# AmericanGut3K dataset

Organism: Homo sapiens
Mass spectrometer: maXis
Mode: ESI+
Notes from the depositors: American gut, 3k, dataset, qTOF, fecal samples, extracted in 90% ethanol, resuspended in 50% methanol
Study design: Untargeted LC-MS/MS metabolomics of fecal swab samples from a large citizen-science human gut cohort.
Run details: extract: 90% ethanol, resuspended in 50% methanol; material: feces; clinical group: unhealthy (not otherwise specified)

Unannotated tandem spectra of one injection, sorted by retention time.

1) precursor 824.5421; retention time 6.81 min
133.089 | 16
255.235 | 24
256.237 | 36
821.586 | 12
824.542 | 999

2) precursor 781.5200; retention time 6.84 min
779.514 | 999
781.521 | 111

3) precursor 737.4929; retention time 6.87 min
735.487 | 999
737.495 | 106

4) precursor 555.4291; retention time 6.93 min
89.060 | 20
133.087 | 27
255.232 | 999
256.236 | 191
257.238 | 20
537.398 | 183
538.403 | 44
555.430 | 47

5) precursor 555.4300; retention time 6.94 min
89.060 | 27
133.086 | 30
255.232 | 999
256.236 | 165
257.239 | 23
537.399 | 148
538.402 | 45
555.430 | 52

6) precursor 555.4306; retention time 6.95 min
89.059 | 42
133.087 | 22
255.233 | 999
256.236 | 174
537.400 | 165
538.403 | 44
555.431 | 65

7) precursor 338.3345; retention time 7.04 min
101.058 | 313
133.109 | 323
135.118 | 282
212.204 | 272
237.250 | 343
268.293 | 999
300.871 | 515
303.306 | 172

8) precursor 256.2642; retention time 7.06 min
88.071 | 13
98.104 | 17
116.101 | 17
133.082 | 17
170.146 | 11
214.251 | 17
221.940 | 18
256.265 | 999

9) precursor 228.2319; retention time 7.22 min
204.137 | 65
228.231 | 999

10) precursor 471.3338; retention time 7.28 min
89.060 | 54
95.087 | 40
115.077 | 63
134.097 | 40
141.165 | 70
212.948 | 45
221.119 | 36
233.216 | 40
235.967 | 59
271.196 | 52
299.237 | 56
302.820 | 36
307.261 | 95
313.273 | 36
333.174 | 56
405.670 | 45
434.365 | 43
468.313 | 77
468.361 | 63
469.305 | 54
471.329 | 999

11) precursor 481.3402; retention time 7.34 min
83.086 | 46
89.057 | 227
90.065 | 48
95.088 | 148
102.067 | 85
103.053 | 46
120.078 | 73
133.085 | 212
134.089 | 92
159.097 | 50
177.111 | 219
221.133 | 60
227.088 | 48
239.240 | 56
247.167 | 50
269.256 | 79
283.263 | 999
284.267 | 437
309.275 | 46
351.224 | 67
381.007 | 54
399.258 | 67
419.240 | 50
420.372 | 60
465.353 | 54
476.405 | 48
478.834 | 48
479.327 | 166

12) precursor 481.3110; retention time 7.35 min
85.103 | 48
87.046 | 62
89.059 | 192
97.068 | 22
120.081 | 22
124.081 | 26
133.085 | 237
134.090 | 34
175.096 | 64
177.110 | 71
186.126 | 28
199.123 | 24
221.144 | 91
223.166 | 35
237.067 | 22
239.236 | 58
240.234 | 23
281.248 | 23
283.263 | 769
284.271 | 189
340.217 | 23
353.195 | 22
362.213 | 25
459.284 | 26
466.141 | 27
479.333 | 190
479.407 | 33
481.308 | 999

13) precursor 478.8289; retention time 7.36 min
85.103 | 57
87.046 | 32
89.060 | 126
95.080 | 25
98.972 | 40
109.104 | 33
111.117 | 29
123.115 | 25
127.035 | 42
133.088 | 124
138.138 | 33
166.091 | 74
177.112 | 29
199.127 | 37
239.235 | 30
240.241 | 58
281.054 | 27
283.175 | 42
283.212 | 33
283.263 | 999
284.268 | 134
325.264 | 27
327.282 | 37
336.984 | 32
351.199 | 38
451.201 | 25
465.260 | 29
470.831 | 63

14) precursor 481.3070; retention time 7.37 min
89.060 | 53
90.063 | 13
124.081 | 28
127.146 | 12
131.072 | 12
133.085 | 86
134.086 | 11
177.112 | 18
178.108 | 8
199.122 | 8
239.240 | 15
243.143 | 12
253.244 | 13
265.165 | 8
283.264 | 376
284.267 | 63
285.277 | 10
307.221 | 14
343.030 | 12
359.926 | 8
424.058 | 8
470.328 | 19
470.817 | 13
479.334 | 27
481.308 | 999

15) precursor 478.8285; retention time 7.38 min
85.104 | 40
89.061 | 165
98.983 | 63
102.068 | 63
127.113 | 40
131.065 | 37
133.089 | 150
168.140 | 45
177.113 | 104
184.165 | 40
188.097 | 40
190.129 | 46
203.187 | 49
223.108 | 50
238.222 | 45
255.241 | 43
276.144 | 52
283.263 | 999
284.197 | 37
284.269 | 151
311.209 | 36
329.234 | 72
351.196 | 36
354.228 | 39
420.245 | 39
456.350 | 37
470.312 | 86
474.272 | 40

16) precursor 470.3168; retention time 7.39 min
83.084 | 90
85.107 | 93
95.085 | 62
96.094 | 90
102.070 | 96
121.097 | 82
127.145 | 84
142.000 | 70
168.141 | 84
177.114 | 101
181.930 | 68
199.131 | 110
233.119 | 76
233.229 | 65
239.237 | 115
242.281 | 70
279.141 | 62
283.175 | 82
283.263 | 999
284.262 | 214
295.261 | 73
315.145 | 79
322.314 | 73
347.223 | 65
421.235 | 90
451.835 | 90
467.372 | 107
470.319 | 214

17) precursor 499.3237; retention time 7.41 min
89.060 | 56
95.087 | 18
121.102 | 25
146.091 | 25
179.184 | 18
181.127 | 27
181.819 | 28
210.117 | 27
245.226 | 24
252.880 | 22
256.237 | 25
279.169 | 31
283.263 | 300
284.217 | 19
284.268 | 92
329.223 | 31
369.834 | 21
381.299 | 44
441.339 | 34
447.712 | 25
471.085 | 31
479.750 | 24
490.892 | 26
492.324 | 19
496.815 | 24
497.239 | 32
497.345 | 31
499.324 | 999

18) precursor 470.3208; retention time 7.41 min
83.084 | 55
97.101 | 72
123.115 | 83
127.147 | 80
144.079 | 102
149.127 | 50
159.094 | 52
166.086 | 116
175.116 | 72
223.903 | 55
240.236 | 52
243.154 | 96
249.225 | 99
263.118 | 58
283.263 | 999
284.269 | 184
321.318 | 50
322.314 | 61
333.192 | 63
371.310 | 44
423.332 | 52
439.844 | 44
441.261 | 61
467.326 | 66
468.301 | 113

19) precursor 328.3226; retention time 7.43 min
89.062 | 370
113.094 | 573
125.132 | 999
207.134 | 481
283.250 | 352
285.281 | 573
286.318 | 777
311.303 | 795
326.035 | 759
326.386 | 536

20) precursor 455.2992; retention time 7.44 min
98.986 | 55
121.101 | 52
175.108 | 30
180.107 | 25
187.037 | 33
199.153 | 32
217.201 | 27
233.141 | 58
237.152 | 23
283.264 | 129
313.272 | 48
332.074 | 43
338.415 | 27
393.343 | 35
453.328 | 30
455.300 | 999

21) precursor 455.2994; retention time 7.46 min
81.032 | 29
83.083 | 54
99.042 | 28
137.132 | 36
157.120 | 47
166.083 | 38
205.131 | 36
274.266 | 51
277.210 | 35
283.255 | 32
284.268 | 38
288.105 | 36
383.194 | 38
391.328 | 25
452.309 | 39
452.359 | 47
453.312 | 41
455.300 | 999

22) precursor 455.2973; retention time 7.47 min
89.058 | 68
98.985 | 86
103.035 | 103
105.070 | 74
121.096 | 83
196.881 | 77
267.175 | 83
283.268 | 60
320.181 | 66
358.756 | 57
385.135 | 57
393.297 | 66
395.742 | 80
435.319 | 74
453.286 | 74
453.312 | 83
455.298 | 999

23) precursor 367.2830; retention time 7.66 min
87.044 | 38
135.046 | 47
161.129 | 60
167.055 | 81
195.059 | 53
268.990 | 36
299.051 | 62
316.309 | 45
341.999 | 66
358.286 | 41
363.677 | 43
365.035 | 38
365.129 | 53
365.264 | 83
367.280 | 999

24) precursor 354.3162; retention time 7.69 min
75.027 | 190
95.017 | 70
97.052 | 70
99.036 | 96
99.065 | 73
101.038 | 79
109.098 | 76
117.072 | 91
129.079 | 76
131.087 | 140
132.098 | 114
135.079 | 111
143.087 | 76
147.083 | 164
156.121 | 93
227.150 | 67
245.224 | 82
271.253 | 93
309.214 | 82
313.287 | 117
314.216 | 76
314.302 | 111
329.277 | 93
331.301 | 999
332.308 | 184
338.339 | 120
349.315 | 158
354.318 | 444

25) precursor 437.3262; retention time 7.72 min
96.974 | 17
98.985 | 332
109.102 | 33
116.996 | 55
135.116 | 24
239.144 | 22
268.177 | 19
279.239 | 43
298.032 | 35
305.137 | 23
319.117 | 22
359.023 | 22
435.300 | 35
437.322 | 999

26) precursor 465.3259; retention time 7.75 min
135.108 | 67
161.081 | 62
166.087 | 97
183.212 | 62
216.189 | 47
223.055 | 52
225.043 | 59
227.180 | 40
232.127 | 84
283.099 | 57
299.065 | 84
308.309 | 42
341.289 | 67
345.289 | 124
347.185 | 40
405.135 | 67
405.261 | 45
405.288 | 42
406.264 | 55
406.316 | 87
421.350 | 82
422.300 | 77
427.362 | 55
463.256 | 62
463.330 | 67
465.323 | 999

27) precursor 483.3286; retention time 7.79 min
87.046 | 59
89.059 | 29
113.134 | 38
233.175 | 57
246.966 | 33
262.221 | 55
271.251 | 49
313.271 | 44
328.954 | 41
335.686 | 27
361.297 | 35
367.195 | 38
390.688 | 44
445.299 | 44
460.878 | 27
464.433 | 40
467.409 | 44
473.972 | 55
480.303 | 29
481.255 | 59
481.348 | 999
481.433 | 25
483.330 | 262

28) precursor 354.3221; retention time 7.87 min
75.026 | 199
77.006 | 70
97.099 | 149
99.061 | 70
107.047 | 84
117.073 | 152
118.079 | 79
121.072 | 121
127.092 | 121
129.071 | 90
131.089 | 98
162.069 | 76
237.253 | 73
247.203 | 95
310.306 | 95
311.262 | 87
313.294 | 775
314.284 | 109
314.301 | 123
331.306 | 999
332.302 | 171
333.305 | 112
334.174 | 73
349.314 | 149
349.807 | 79
350.320 | 81
352.258 | 84
354.320 | 659

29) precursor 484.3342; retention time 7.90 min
87.048 | 143
89.058 | 86
93.053 | 76
95.086 | 137
96.086 | 89
111.115 | 83
116.116 | 92
133.094 | 73
137.130 | 102
159.105 | 83
171.137 | 92
213.172 | 67
248.244 | 73
251.158 | 102
311.259 | 92
311.298 | 999
312.253 | 121
312.301 | 229
313.305 | 76
345.165 | 73
351.202 | 108
363.342 | 70
415.362 | 73
422.764 | 86
423.353 | 73
463.268 | 108
481.349 | 204
482.314 | 76

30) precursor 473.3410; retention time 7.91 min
81.078 | 66
89.060 | 394
111.119 | 73
115.078 | 66
118.096 | 68
133.085 | 477
143.110 | 68
159.114 | 66
171.136 | 132
177.112 | 338
212.139 | 64
221.133 | 73
228.204 | 68
267.281 | 68
283.264 | 175
284.811 | 97
310.288 | 66
311.295 | 999
312.298 | 390
313.307 | 170
323.307 | 71
325.324 | 64
362.184 | 66
455.335 | 64
457.328 | 61
470.797 | 73
471.337 | 321
471.825 | 64

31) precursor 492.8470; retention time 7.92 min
89.061 | 71
131.072 | 63
133.086 | 102
137.135 | 42
149.133 | 37
155.102 | 57
178.117 | 36
185.138 | 41
187.153 | 36
205.088 | 50
221.134 | 51
265.171 | 50
283.161 | 36
283.265 | 39
298.287 | 40
310.041 | 41
311.250 | 93
311.296 | 999
312.299 | 111
314.085 | 39
322.243 | 60
343.255 | 36
371.314 | 48
434.335 | 48
434.666 | 42
473.328 | 39
476.326 | 45
484.336 | 60

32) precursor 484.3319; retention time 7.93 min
81.033 | 104
89.065 | 80
95.088 | 59
114.870 | 72
117.092 | 41
123.117 | 80
128.151 | 54
133.093 | 80
185.137 | 59
229.151 | 70
254.146 | 54
267.266 | 142
297.270 | 54
309.299 | 81
310.179 | 54
311.296 | 999
312.290 | 115
313.291 | 68
351.197 | 48
387.279 | 43
397.238 | 41
421.383 | 41
438.096 | 50
451.403 | 59
465.269 | 44
481.268 | 52
481.351 | 130
482.401 | 70

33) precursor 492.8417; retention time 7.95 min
89.059 | 191
91.077 | 60
125.095 | 41
133.089 | 144
144.080 | 45
149.135 | 49
155.178 | 80
172.142 | 41
177.112 | 159
199.170 | 62
215.119 | 49
221.132 | 101
251.048 | 47
271.244 | 56
283.265 | 58
284.248 | 47
297.284 | 39
310.312 | 47
311.259 | 37
311.295 | 999
312.296 | 374
349.217 | 41
377.217 | 37
413.310 | 39
438.221 | 62
449.822 | 41
477.714 | 67
492.848 | 52

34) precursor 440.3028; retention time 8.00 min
89.059 | 372
95.083 | 244
109.100 | 325
261.178 | 256
266.288 | 349
267.266 | 465
291.236 | 256
311.294 | 999
438.403 | 314

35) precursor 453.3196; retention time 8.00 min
87.048 | 108
89.061 | 71
95.082 | 96
98.984 | 91
99.011 | 49
133.086 | 167
171.013 | 61
175.990 | 47
189.161 | 49
311.295 | 525
312.306 | 74
395.026 | 52
409.126 | 39
427.282 | 56
450.425 | 59
451.291 | 103
451.358 | 59
451.799 | 120
453.326 | 999

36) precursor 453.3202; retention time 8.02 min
89.063 | 32
98.983 | 37
131.065 | 36
157.124 | 30
177.120 | 39
312.294 | 29
313.300 | 24
371.176 | 18
425.356 | 30
427.107 | 23
451.085 | 24
451.293 | 134
453.321 | 999

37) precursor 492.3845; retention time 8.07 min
83.088 | 47
98.987 | 66
99.078 | 47
99.116 | 64
103.033 | 51
104.042 | 42
133.086 | 57
139.073 | 64
175.096 | 36
194.048 | 51
209.085 | 47
233.225 | 45
274.188 | 40
283.259 | 98
311.296 | 999
312.301 | 244
313.296 | 36
365.884 | 77
445.419 | 45
455.385 | 40
457.355 | 68
465.379 | 43
466.393 | 59
470.862 | 45
473.402 | 40
475.359 | 79
476.372 | 64
490.414 | 59

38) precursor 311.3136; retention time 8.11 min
143.087 | 652
163.149 | 565
195.889 | 912
215.882 | 630
238.288 | 999
294.186 | 500
309.275 | 478
309.314 | 391

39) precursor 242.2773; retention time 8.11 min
85.100 | 832
99.119 | 733
107.089 | 933
112.123 | 966
135.074 | 999
208.880 | 666
220.195 | 533

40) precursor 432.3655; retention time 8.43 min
76.019 | 86
98.963 | 92
98.984 | 999
135.082 | 165
147.049 | 74
176.087 | 83
179.008 | 103
190.093 | 103
191.102 | 213
194.999 | 248
198.016 | 59
198.991 | 62
200.991 | 59
214.009 | 62
214.987 | 59
215.027 | 68
217.123 | 80
233.184 | 62
268.090 | 83
283.238 | 68
307.719 | 139
311.304 | 109
393.298 | 95
415.346 | 77
419.202 | 71
430.298 | 62
430.402 | 127
432.361 | 313

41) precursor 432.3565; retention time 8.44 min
98.983 | 999
99.008 | 109
109.094 | 73
116.995 | 123
150.069 | 70
151.072 | 68
163.075 | 157
163.109 | 63
164.083 | 148
165.095 | 60
175.081 | 60
179.001 | 119
191.106 | 290
194.990 | 73
196.982 | 63
197.009 | 116
199.008 | 75
213.011 | 63
229.004 | 109
242.055 | 63
263.164 | 60
269.088 | 63
414.300 | 58
415.208 | 75
415.351 | 58
429.326 | 68
430.369 | 94
432.363 | 351

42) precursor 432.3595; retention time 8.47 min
80.971 | 46
85.099 | 53
98.984 | 999
116.996 | 73
118.998 | 53
123.084 | 68
152.081 | 103
161.085 | 46
165.093 | 46
173.097 | 97
178.998 | 42
179.966 | 42
180.979 | 95
190.098 | 44
191.108 | 174
194.998 | 49
198.989 | 64
213.005 | 139
214.010 | 59
229.002 | 68
230.006 | 44
232.995 | 59
266.071 | 44
330.152 | 46
429.310 | 51
430.286 | 75
430.370 | 75
432.355 | 132

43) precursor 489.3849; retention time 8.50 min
153.003 | 50
177.115 | 75
179.129 | 68
180.104 | 58
219.093 | 70
239.143 | 50
265.058 | 43
281.051 | 88
284.267 | 45
293.281 | 70
297.283 | 60
311.188 | 100
311.296 | 999
312.302 | 135
341.346 | 78
362.285 | 68
383.711 | 48
433.256 | 58
452.325 | 50
487.327 | 215

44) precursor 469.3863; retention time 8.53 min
77.007 | 26
161.134 | 21
163.153 | 33
190.912 | 46
239.119 | 25
267.144 | 38
283.189 | 30
289.144 | 50
323.255 | 21
330.168 | 24
341.286 | 53
356.165 | 33
366.191 | 24
387.330 | 26
404.492 | 32
426.370 | 36
449.407 | 32
466.303 | 24
466.382 | 33
467.254 | 98
467.332 | 750
469.390 | 999

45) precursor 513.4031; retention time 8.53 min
87.044 | 21
98.972 | 31
130.086 | 25
146.112 | 38
175.136 | 27
186.106 | 20
189.165 | 27
190.902 | 27
215.149 | 25
228.229 | 20
241.105 | 28
266.267 | 31
273.183 | 24
472.539 | 28
484.439 | 28
511.362 | 999

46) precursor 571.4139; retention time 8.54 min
81.031 | 119
96.091 | 73
99.078 | 63
101.095 | 59
115.111 | 307
117.088 | 259
140.068 | 56
145.101 | 82
173.155 | 405
185.135 | 257
214.155 | 268
226.133 | 65
227.203 | 54
245.934 | 98
257.209 | 69
272.702 | 56
289.231 | 69
333.205 | 67
339.353 | 67
369.260 | 82
427.304 | 92
457.378 | 59
511.376 | 82
527.355 | 63
568.444 | 56
569.276 | 61
569.403 | 999
571.415 | 247

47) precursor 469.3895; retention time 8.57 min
134.089 | 41
135.942 | 38
222.061 | 78
227.058 | 58
237.157 | 41
242.192 | 40
271.259 | 28
276.087 | 41
386.981 | 28
418.132 | 40
466.507 | 30
467.326 | 266
467.398 | 61
467.543 | 50
469.383 | 999

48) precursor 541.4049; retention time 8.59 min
81.071 | 70
87.044 | 65
117.093 | 70
124.092 | 132
134.018 | 74
147.114 | 72
157.102 | 86
166.072 | 63
169.056 | 77
175.129 | 74
203.126 | 58
209.093 | 53
231.166 | 65
256.276 | 65
261.167 | 58
274.242 | 65
282.277 | 88
282.320 | 77
283.281 | 100
291.226 | 93
302.287 | 65
311.294 | 86
322.106 | 100
510.406 | 60
538.304 | 63
539.284 | 112
539.360 | 70
541.404 | 999

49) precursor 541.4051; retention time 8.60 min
87.042 | 329
88.046 | 93
142.021 | 81
165.088 | 106
175.134 | 64
203.131 | 77
225.045 | 68
233.176 | 68
249.262 | 100
255.239 | 68
256.258 | 71
282.268 | 90
282.287 | 142
283.271 | 126
311.285 | 161
314.180 | 97
331.250 | 81
389.252 | 119
407.192 | 116
511.366 | 64
538.429 | 90
538.500 | 97
538.538 | 229
539.195 | 97
539.255 | 74
539.388 | 68
539.547 | 87
541.406 | 999

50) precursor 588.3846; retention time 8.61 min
83.083 | 94
86.105 | 104
102.071 | 154
108.085 | 110
117.093 | 274
130.081 | 104
192.132 | 167
195.066 | 110
227.202 | 999
228.203 | 150
233.175 | 187
244.172 | 97
248.181 | 114
252.259 | 100
310.313 | 150
332.699 | 100
345.740 | 124
348.256 | 180
384.246 | 144
407.286 | 94
407.364 | 107
558.013 | 889
584.730 | 140
585.401 | 124
585.906 | 274
586.048 | 945
586.444 | 100
588.384 | 585

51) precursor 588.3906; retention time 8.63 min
87.046 | 195
95.083 | 69
115.112 | 184
117.092 | 361
141.094 | 89
160.110 | 69
173.151 | 115
175.136 | 128
189.125 | 69
227.200 | 561
228.912 | 69
233.191 | 65
253.102 | 69
291.098 | 71
311.303 | 73
327.316 | 67
331.954 | 65
348.256 | 93
352.249 | 97
455.998 | 93
465.398 | 81
476.005 | 67
558.014 | 199
559.007 | 164
585.901 | 69
586.049 | 999
586.412 | 134
588.385 | 741
